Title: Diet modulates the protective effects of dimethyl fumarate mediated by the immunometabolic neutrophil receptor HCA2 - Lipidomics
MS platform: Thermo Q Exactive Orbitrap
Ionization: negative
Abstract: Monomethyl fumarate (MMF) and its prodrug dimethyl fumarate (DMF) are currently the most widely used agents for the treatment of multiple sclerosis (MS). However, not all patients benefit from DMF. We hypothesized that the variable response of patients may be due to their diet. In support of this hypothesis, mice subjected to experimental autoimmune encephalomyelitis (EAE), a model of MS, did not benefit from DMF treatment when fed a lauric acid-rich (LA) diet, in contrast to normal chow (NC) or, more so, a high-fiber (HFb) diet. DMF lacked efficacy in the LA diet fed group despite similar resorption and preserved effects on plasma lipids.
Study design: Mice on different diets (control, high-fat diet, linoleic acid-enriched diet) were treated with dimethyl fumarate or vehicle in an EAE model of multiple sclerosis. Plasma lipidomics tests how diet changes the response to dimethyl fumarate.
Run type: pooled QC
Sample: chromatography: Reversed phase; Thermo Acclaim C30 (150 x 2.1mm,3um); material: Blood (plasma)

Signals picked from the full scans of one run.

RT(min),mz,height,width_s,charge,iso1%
7.42,932.521,1.6e5,14,1,45
7.42,1000.507,1.5e5,14,-,-
7.42,720.444,1.4e5,12,-,-
7.42,828.558,1.2e5,15,-,-
7.42,1422.811,1.2e5,12,-,-
7.42,711.544,1.2e5,15,-,-
7.42,1232.468,1.2e5,22,-,-
7.42,891.549,1.2e5,12,-,-
7.42,1282.483,1.2e5,17,-,-
7.42,1068.493,9.6e4,12,1,63
7.42,788.431,9.3e4,15,-,-
7.42,656.455,9.1e4,15,-,-
7.42,758.536,8.1e4,22,-,-
7.42,1300.455,7.9e4,12,-,-
7.42,1647.068,7.7e4,12,-,-
7.42,1578.072,7.6e4,17,-,-
7.42,886.543,7.5e4,17,-,-
7.42,1092.539,7.5e4,12,-,-
7.42,1024.552,6.4e4,12,-,-
7.42,959.537,5.6e4,11,-,-
7.42,869.575,4.8e4,17,-,-
7.42,300.005,4.4e4,19,-,-
7.48,960.519,8.3e5,17,1,49
7.48,1028.507,5.5e5,17,1,55
7.48,771.566,5.3e5,17,1,36
7.48,1046.478,4.4e5,14,1,46
7.48,1604.089,4.1e5,12,1,126
7.48,1554.074,3.7e5,12,1,99
7.48,1672.080,3.6e5,12,1,102
7.48,831.503,3.4e5,19,1,55
7.48,1622.060,3.1e5,12,1,78
7.48,1740.065,2.9e5,14,1,111
7.48,1572.045,2.8e5,12,-,-
7.48,1096.493,2.7e5,17,1,61
7.48,721.550,2.6e5,14,1,48
7.48,1690.050,2.6e5,14,1,104
7.48,661.529,1.9e5,12,-,-
7.48,1809.057,1.9e5,12,-,-
7.48,1876.038,1.6e5,12,1,132
7.48,1758.039,1.6e5,12,1,130
7.48,786.530,1.3e5,12,-,-
7.48,1945.032,1.3e5,15,-,-
7.48,1827.028,1.2e5,21,-,-
7.48,770.499,1.2e5,12,-,-
7.48,1730.048,1.1e5,20,-,-
7.48,1662.064,1.0e5,17,-,-
7.48,579.439,9.1e4,42,-,-
7.48,339.200,6.2e4,17,-,-
7.53,978.491,7.4e5,14,1,48
7.53,901.545,5.4e5,15,1,53
7.53,820.514,4.5e5,12,-,-
7.53,1114.466,3.1e5,14,1,48
7.53,1504.057,2.7e5,14,-,-
7.53,842.555,2.6e5,12,1,45
7.53,1182.453,1.9e5,12,-,-
7.53,855.502,1.4e5,20,-,-
7.53,845.528,1.0e5,17,-,-
7.53,1798.033,7.1e4,17,-,-
7.53,1783.038,5.6e4,20,-,-
7.58,916.533,3.2e5,14,-,-
7.58,1372.794,2.8e5,14,1,85
7.58,696.542,1.9e5,12,-,-
7.58,868.570,1.0e5,17,-,-
7.61,1004.507,8.0e5,18,1,63
7.61,632.493,6.8e5,11,1,33
7.61,1072.495,4.6e5,18,1,73
7.61,705.555,4.3e5,15,-,-
7.61,1530.074,2.9e5,15,1,101
7.61,1140.483,2.4e5,18,-,-
7.61,1598.065,2.4e5,15,-,-
7.61,1717.067,2.0e5,15,-,-
7.61,1666.056,2.0e5,15,1,89
7.61,1896.026,1.3e5,15,-,-
7.61,1803.035,1.1e5,14,-,-
7.61,834.565,8.7e4,22,-,-
7.67,1271.747,8.3e5,15,1,69
7.67,847.597,6.2e5,12,1,45
7.67,1556.088,5.9e5,21,1,136
7.67,907.535,4.8e5,15,-,-
7.67,1624.076,3.8e5,18,1,144
7.67,1489.094,3.7e5,12,1,86
7.67,1692.064,3.2e5,21,1,130
7.67,781.487,2.8e5,14,1,58
7.67,924.576,2.7e5,12,-,-
7.67,2430.633,2.6e5,20,1,69
7.67,1648.080,2.4e5,21,1,133
7.67,795.519,2.3e5,21,-,-
7.67,1760.053,1.9e5,27,1,147
7.67,1828.040,1.7e5,15,1,96
7.67,1784.060,1.4e5,16,1,105
7.67,1734.043,1.3e5,12,-,-
7.71,1742.080,8.5e5,13,1,94
7.71,864.575,6.5e5,16,1,58
7.71,1792.096,6.4e5,13,-,-
7.71,1122.511,5.7e5,16,1,52
7.71,1810.065,5.5e5,13,1,84
7.71,840.531,5.5e5,16,1,56
7.71,559.473,4.8e5,21,1,40
7.71,361.163,3.7e5,73,-,-
7.71,1580.089,2.8e5,25,1,133
